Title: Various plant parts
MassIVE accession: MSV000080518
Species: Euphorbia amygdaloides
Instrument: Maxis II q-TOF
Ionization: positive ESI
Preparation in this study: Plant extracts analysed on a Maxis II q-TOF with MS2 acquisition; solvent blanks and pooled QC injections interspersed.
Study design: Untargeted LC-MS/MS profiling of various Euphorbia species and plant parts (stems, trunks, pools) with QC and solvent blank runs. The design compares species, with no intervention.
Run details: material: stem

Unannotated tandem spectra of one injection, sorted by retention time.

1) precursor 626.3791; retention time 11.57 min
strong (>30%): 177.1305 267.1762 295.1711 313.1822
medium (5-30%): 107.0494 207.1185 211.1136 225.1276 227.1113 237.1281 239.1069 249.1671 253.1241 268.1817 277.1602 278.1693 296.1743 314.1825 327.1964 337.1823 338.1832 355.1915

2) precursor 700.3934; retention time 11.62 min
strong (>30%): 177.1287 277.1599 295.1719 418.2031
medium (5-30%): 83.0851 107.0492 124.0400 178.1331 278.1648 296.1764 313.1793 365.2128 383.2265 400.1898 419.2055 488.2451 489.2419 506.2532 507.2579 612.3356 613.3346
weak (<5%): 267.1797

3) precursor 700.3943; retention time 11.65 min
strong (>30%): 177.1294 277.1612 295.1705 418.2036
medium (5-30%): 83.0871 107.0495 124.0406 178.1318 278.1633 296.1760 313.1818 383.2234 419.2046 488.2460 506.2553 507.2534 612.3275 613.3292
weak (<5%): 267.1785 365.2134 400.1931 436.2110

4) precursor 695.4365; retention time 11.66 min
strong (>30%): 177.1339 313.1836 693.3344 693.4839 695.4435
medium (5-30%): 82.9426 88.0759 95.0857 102.0919 173.1035 249.1392 253.1241 295.1767 298.3718 329.2424 337.1929 365.2230 405.2061 443.2478 449.3472 621.4426 653.5225

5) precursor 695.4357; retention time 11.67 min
strong (>30%): 80.9505 295.1773 329.2437 337.1766 693.3433 693.4632
medium (5-30%): 88.0765 107.0497 147.0896 177.1269 177.1600 229.1557 296.1705 311.2935 342.1597 365.2149 381.7011 383.2239 439.2592 443.2487 677.2569 693.5176

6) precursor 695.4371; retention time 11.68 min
strong (>30%): 88.0756 295.1752 693.3391 695.4271
medium (5-30%): 228.7406 232.1217 296.2466 311.1661 317.1514 329.2448 337.1779 365.2057 384.2152 394.8498 405.2000 439.1944 443.2481 489.3008 527.2384 528.2556 621.4431 693.4619

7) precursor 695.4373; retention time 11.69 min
strong (>30%): 88.0763 295.1710 693.3384
medium (5-30%): 107.0507 131.0974 145.0283 177.1268 191.1183 214.0948 296.1701 314.1799 317.1481 329.2394 355.1906 365.2158 405.2034 439.1844 443.2444 527.2401 616.4551 652.4974 693.4556

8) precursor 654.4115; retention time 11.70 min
strong (>30%): 177.1288 277.1605 295.1717 337.1806 443.2442
medium (5-30%): 107.0497 267.1775 278.1638 296.1738 313.1804 338.1847 355.1913 365.2116 366.2141 383.2225 425.2338 444.2458
weak (<5%): 178.1325 199.1153 225.1272 356.1944 384.2250

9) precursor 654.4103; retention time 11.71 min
strong (>30%): 177.1292 277.1607 295.1708 337.1809 443.2436
medium (5-30%): 107.0491 178.1339 267.1747 278.1637 296.1728 313.1816 338.1838 355.1919 365.2121 366.2141 383.2220 425.2334 444.2475
weak (<5%): 159.0828 183.1185 356.1963 384.2226

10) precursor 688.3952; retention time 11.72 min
strong (>30%): 149.0973 277.1594 295.1712 313.1806 365.2114 383.2225 399.1970 505.2576
medium (5-30%): 105.0354 107.0494 121.1030 191.1451 267.1771 278.1658 296.1752 297.1506 314.1853 366.2173 384.2256 400.1997 417.2064 506.2606

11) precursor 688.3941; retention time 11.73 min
strong (>30%): 149.0976 295.1709 365.2117 383.2223 505.2586
medium (5-30%): 107.0492 150.1008 191.1433 267.1774 277.1602 278.1625 296.1717 297.1507 313.1810 314.1869 366.2162 384.2280 399.1968 400.1980 487.2481 506.2613
weak (<5%): 173.0974

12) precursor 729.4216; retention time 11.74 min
strong (>30%): 79.9714 80.9469 88.0745 95.0856 111.1168 146.9256 161.1300 259.1334 295.1640 307.2579 313.1773 335.1795 341.1269 347.1710 411.1676 443.3023 447.2881 455.1823 471.2641 519.3799 550.4608 727.5441

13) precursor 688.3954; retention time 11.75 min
strong (>30%): 149.0971 277.1616 295.1710 313.1820 365.2140 383.2200 399.1983 505.2582
medium (5-30%): 107.0494 121.1017 183.1193 191.1435 199.1172 267.1756 278.1648 279.1431 296.1738 297.1513 366.2187 384.2243 400.1982 506.2608

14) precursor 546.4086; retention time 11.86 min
strong (>30%): 185.0828 245.1044
medium (5-30%): 139.0755 167.0706 186.0857 203.0934 225.0774 246.1061 297.2077 357.2271 469.3505
weak (<5%): 183.0659 227.0921 281.1378 355.2121 358.2309

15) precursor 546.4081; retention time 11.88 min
strong (>30%): 185.0823 245.1032
medium (5-30%): 139.0758 167.0723 186.0849 225.0771 246.1059 357.2267
weak (<5%): 121.0661 183.0640 203.0928 227.0998 281.1407 297.2056 355.2072 358.2267 469.3504

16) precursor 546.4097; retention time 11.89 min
strong (>30%): 185.0824 245.1026
medium (5-30%): 139.0766 167.0724 186.0867 225.0782 357.2282
weak (<5%): 203.0916 246.1090 281.1427 297.2062 355.2128 469.3549

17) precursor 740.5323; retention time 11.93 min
strong (>30%): 306.2798 337.2748
medium (5-30%): 307.2841 338.2765
weak (<5%): 337.3217

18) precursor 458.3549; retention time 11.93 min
strong (>30%): 141.0566 157.0513 159.0665 181.0519 255.1249 269.1777 271.1916 311.1860
medium (5-30%): 109.0670 113.0606 182.0569 199.0626 256.1283 270.1788 272.1954 312.1892 367.2471 381.3018 441.3203 443.3355
weak (<5%): 158.0545 442.3243

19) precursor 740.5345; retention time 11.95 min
strong (>30%): 306.2814 337.2761
medium (5-30%): 307.2853 338.2797

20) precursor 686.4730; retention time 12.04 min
strong (>30%): 279.1246 445.1862 501.2473
medium (5-30%): 219.1750 335.1896 446.1893 502.2498 557.3102 558.3126
weak (<5%): 149.0624 205.1216 280.1267 391.2493 447.1920

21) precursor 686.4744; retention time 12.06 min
strong (>30%): 279.1251 445.1871 501.2486
medium (5-30%): 219.1763 335.1836 446.1880 502.2488 557.3112 558.3147
weak (<5%): 149.0591 205.1238 280.1258 336.1907 447.1907 503.2489

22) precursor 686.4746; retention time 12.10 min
strong (>30%): 279.1249 445.1864 501.2498
medium (5-30%): 149.0624 219.1736 280.1262 335.1873 446.1888 502.2516 557.3113 558.3120
weak (<5%): 205.1231 336.1870 447.1915 503.2567

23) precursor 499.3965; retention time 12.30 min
strong (>30%): 207.1021 239.0921 465.3720 497.3705
medium (5-30%): 107.0824 149.0998 165.0930 175.1652 193.1257 217.1918 237.1074 241.1017 247.1327 250.1617 343.2278 352.2137 413.2949 425.3706 461.3057 465.3228 477.9114 483.3584

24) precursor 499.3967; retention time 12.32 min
strong (>30%): 207.1026 247.1330
medium (5-30%): 81.0667 109.1142 161.1351 165.0496 181.1616 190.1727 195.1086 216.9283 221.1875 241.1030 247.1606 275.1724 421.5023 423.3521 465.3720 480.4222 481.3600 483.3785 497.3603 497.3891

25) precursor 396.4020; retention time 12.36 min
strong (>30%): 338.3421
medium (5-30%): 114.0927 124.0396 142.1227 303.3035 321.3172 339.3472
weak (<5%): 97.1008 100.0761 109.0988 111.0844 111.1171 121.1030 128.1048 135.1169 160.1380 170.1610 322.3253

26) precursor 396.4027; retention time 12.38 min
strong (>30%): 338.3434
medium (5-30%): 97.1017 321.3165 339.3472
weak (<5%): 114.0905 121.1054 128.1070 142.1236 149.1338 198.1892 303.3049 322.3210

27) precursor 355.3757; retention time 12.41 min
strong (>30%): 338.3431
medium (5-30%): 97.1008 303.3055 321.3165 322.3196 339.3454
weak (<5%): 83.0853 95.0852 109.1017 111.1170 114.0916 121.1026 128.1078 135.1172 142.1237 149.1339 156.1399 163.1498 212.2025 254.2492 304.3098 340.3496

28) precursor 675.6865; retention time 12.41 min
strong (>30%): 338.3438
medium (5-30%): 321.3167 339.3463
weak (<5%): 303.3053 322.3201

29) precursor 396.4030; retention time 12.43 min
strong (>30%): 338.3418
medium (5-30%): 321.3160 339.3454
weak (<5%): 83.0860 97.1007 109.1026 111.1185 114.0922 124.0398 303.3054

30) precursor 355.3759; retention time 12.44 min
strong (>30%): 338.3434
medium (5-30%): 97.1013 303.3055 321.3163 322.3191 339.3460
weak (<5%): 83.0853 95.0852 109.1016 111.1171 114.0917 121.1015 128.1072 135.1172 142.1232 149.1330 156.1395 170.1560 198.1862 240.2332 304.3080 340.3481

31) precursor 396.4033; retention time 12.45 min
strong (>30%): 338.3423
medium (5-30%): 124.0395 303.3048 321.3155 339.3443
weak (<5%): 83.0850 97.1016 226.2204

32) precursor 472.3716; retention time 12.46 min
strong (>30%): 153.0560 171.0661 283.1921
medium (5-30%): 154.0587 172.0708 284.1945 325.2023 455.3336
weak (<5%): 285.1989 343.2140 395.3151 456.3378

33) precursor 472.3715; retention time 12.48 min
strong (>30%): 153.0559 171.0660 283.1908
medium (5-30%): 154.0589 284.1940 395.3155 455.3358 456.3384
weak (<5%): 172.0700 285.1959 325.2010 343.2163

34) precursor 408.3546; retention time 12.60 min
strong (>30%): 167.0720
medium (5-30%): 107.0495 113.1320 149.0617 168.0756 223.1351 279.1971 335.2606 336.2641
weak (<5%): 150.0654 224.1395 347.2923 391.3218

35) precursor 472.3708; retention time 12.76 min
strong (>30%): 171.0672
medium (5-30%): 153.0561 155.0714 172.0706 283.1917 395.3157
weak (<5%): 125.0600 135.0450 173.0809 189.0775 284.1944 285.2082 396.3181

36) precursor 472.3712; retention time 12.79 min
strong (>30%): 171.0673
medium (5-30%): 153.0562 172.0700 283.1916 395.3160
weak (<5%): 125.0616 154.0604 155.0718 173.0770 189.0790 284.1952 285.2060 396.3200

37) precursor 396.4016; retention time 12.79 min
strong (>30%): 338.3438
medium (5-30%): 109.1033 135.1207 149.1385 153.0561 171.0702 249.1305 321.3183 337.2678 339.3515 379.2529
weak (<5%): 134.8335 143.1311 163.1447 172.0952 235.8295 262.9294 268.2667 338.2759 353.2828 377.3286 379.3153

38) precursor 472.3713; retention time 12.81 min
strong (>30%): 171.0672
medium (5-30%): 153.0557 172.0693 283.1919 395.3161
weak (<5%): 125.0609 135.0456 189.0759 284.1953 285.2038

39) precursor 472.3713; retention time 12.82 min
strong (>30%): 171.0669
medium (5-30%): 153.0558 172.0708 283.1924 395.3151
weak (<5%): 135.0448 189.0771 284.1923 396.3214

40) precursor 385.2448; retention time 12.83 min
strong (>30%): 297.1870
medium (5-30%): 127.0395 129.0564 173.0956 255.1431 269.1948 279.1750 298.1902 367.2267
weak (<5%): 145.0509 147.0686 149.0949 174.1000 187.1158 201.1297 213.0897 213.1253 241.1276 257.1802 280.1777 315.1916 368.2250

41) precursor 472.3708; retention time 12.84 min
strong (>30%): 171.0669
medium (5-30%): 153.0558 172.0698 189.0784 283.1915 395.3135
weak (<5%): 154.0617 197.0824 213.0785 271.1555 284.1952 325.1972 327.2157 396.3112 413.2668

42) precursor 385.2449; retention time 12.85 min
strong (>30%): 297.1861
medium (5-30%): 127.0416 129.0559 147.0715 173.0980 255.1409 279.1753 298.1892 367.2270
weak (<5%): 145.0516 149.1011 161.0954 174.0998 175.1154 201.1295 227.1069 227.1420 237.1284 269.1909 280.1816 299.1988 315.1949

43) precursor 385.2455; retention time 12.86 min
strong (>30%): 297.1861
medium (5-30%): 127.0391 129.0553 147.0668 173.0975 255.1409 279.1746 298.1901 367.2279
weak (<5%): 135.0797 145.0512 145.1036 149.0955 161.0984 174.1006 201.1289 213.1302 227.1079 241.1227 259.1962 269.1915 280.1780

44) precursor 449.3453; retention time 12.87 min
strong (>30%): 391.2785 393.2986
medium (5-30%): 80.9486 149.0220 149.0560 155.1134 209.1180 219.1413 223.1438 243.1787 249.2266 281.8501 283.1665 310.8290 318.2962 359.3201 365.9217 375.2742 402.8618 421.3142 426.9021 427.1942

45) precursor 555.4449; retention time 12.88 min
strong (>30%): 254.1410
medium (5-30%): 236.1304 255.1429 366.2663
weak (<5%): 190.1243 208.1339 234.1151 237.1329 252.1243 272.1515 364.2468

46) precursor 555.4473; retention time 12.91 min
strong (>30%): 254.1407
medium (5-30%): 236.1300 252.1247 255.1432 366.2647
weak (<5%): 190.1240 208.1347 218.1187 234.1142 237.1326 272.1520 478.3875

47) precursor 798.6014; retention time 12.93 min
strong (>30%): 149.0255 167.0359 391.2863
medium (5-30%): 113.1329 150.0281 261.1497 279.1611 392.2886
weak (<5%): 71.0850 114.1365 168.0390 262.1536 280.1640 393.2916

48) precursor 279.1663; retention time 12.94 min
strong (>30%): 149.0244
medium (5-30%): 150.0265 167.0356 233.1329
weak (<5%): 105.0711

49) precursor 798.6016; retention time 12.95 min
strong (>30%): 149.0256 167.0361 391.2864
medium (5-30%): 113.1330 150.0286 261.1506 279.1611 392.2888
weak (<5%): 71.0846 168.0386 280.1646 393.2904

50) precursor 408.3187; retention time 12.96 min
strong (>30%): 149.0245 167.0348
medium (5-30%): 149.1343 150.0276 168.0410 219.2132 279.1596
weak (<5%): 113.1299 121.0996 163.1466 191.1783 205.1940 217.1933 231.2115 261.1482 391.2833 391.3136

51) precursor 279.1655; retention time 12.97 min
strong (>30%): 149.0243
medium (5-30%): 167.0346 233.1343
weak (<5%): 91.0533 105.0690 117.0725 150.0291

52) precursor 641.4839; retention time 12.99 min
strong (>30%): 280.1561 298.1653
medium (5-30%): 234.1480 262.1457 281.1557 299.1737 340.1759 341.1858 392.2771 410.2894 452.2957
weak (<5%): 216.1382 235.1343 260.1335 263.1472 278.1381 282.1617 296.1562 338.1637 453.3063 564.4206

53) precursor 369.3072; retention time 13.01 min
strong (>30%): 127.0399
medium (5-30%): 99.0438 128.0433 145.0517
weak (<5%): 71.0835 113.1334 146.0563 257.1739

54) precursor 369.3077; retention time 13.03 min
strong (>30%): 127.0400
medium (5-30%): 99.0441 128.0427 145.0506
weak (<5%): 71.0845 257.1782

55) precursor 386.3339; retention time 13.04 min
strong (>30%): 127.0402 145.0506
medium (5-30%): 99.0440 113.1321 128.0430 257.1765 369.3000
weak (<5%): 71.0852 146.0549 239.1662 258.1801 297.1850

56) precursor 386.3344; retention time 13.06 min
strong (>30%): 127.0401 145.0508
medium (5-30%): 99.0442 128.0428 257.1764 369.3010
weak (<5%): 71.0850 113.1323 146.0543 239.1655 258.1795

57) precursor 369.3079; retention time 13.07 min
strong (>30%): 127.0401
medium (5-30%): 99.0438 128.0432 145.0507 257.1753
weak (<5%): 71.0847 113.1330

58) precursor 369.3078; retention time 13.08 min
strong (>30%): 127.0399
medium (5-30%): 99.0435 128.0431 145.0505
weak (<5%): 71.0842 113.1330 146.0534 257.1757

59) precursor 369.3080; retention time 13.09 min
strong (>30%): 127.0399
medium (5-30%): 99.0441 128.0431 145.0510
weak (<5%): 71.0852 113.1334 257.1760

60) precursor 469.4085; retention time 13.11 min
strong (>30%): 210.1147 228.1251
medium (5-30%): 113.1333 182.1196 211.1166 229.1276 322.2390 340.2480 452.3740 453.3776
weak (<5%): 136.1132 155.1095 164.1085 200.1287 208.0988 323.2413 341.2523

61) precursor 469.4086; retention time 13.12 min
strong (>30%): 210.1145 228.1248
medium (5-30%): 113.1335 182.1182 208.0976 211.1171 229.1281 322.2383 340.2490 452.3722 453.3763
weak (<5%): 71.0849 136.1134 150.0922 155.1080 164.1085 200.1300 226.1110 323.2427 341.2524

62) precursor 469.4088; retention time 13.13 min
strong (>30%): 210.1143 228.1248
medium (5-30%): 113.1334 182.1198 208.0994 211.1162 229.1275 322.2391 323.2407 340.2477 452.3735 453.3757
weak (<5%): 136.1138 155.1098 164.1083 171.0669 200.1291 226.1082 341.2541

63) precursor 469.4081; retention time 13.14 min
strong (>30%): 210.1146 228.1253
medium (5-30%): 113.1321 182.1185 208.0986 211.1176 226.1085 229.1280 322.2382 323.2451 340.2500 452.3717 453.3731
weak (<5%): 136.1131 164.1089 171.0676 200.1299 209.1025 320.2246 341.2513 450.3578 467.3880
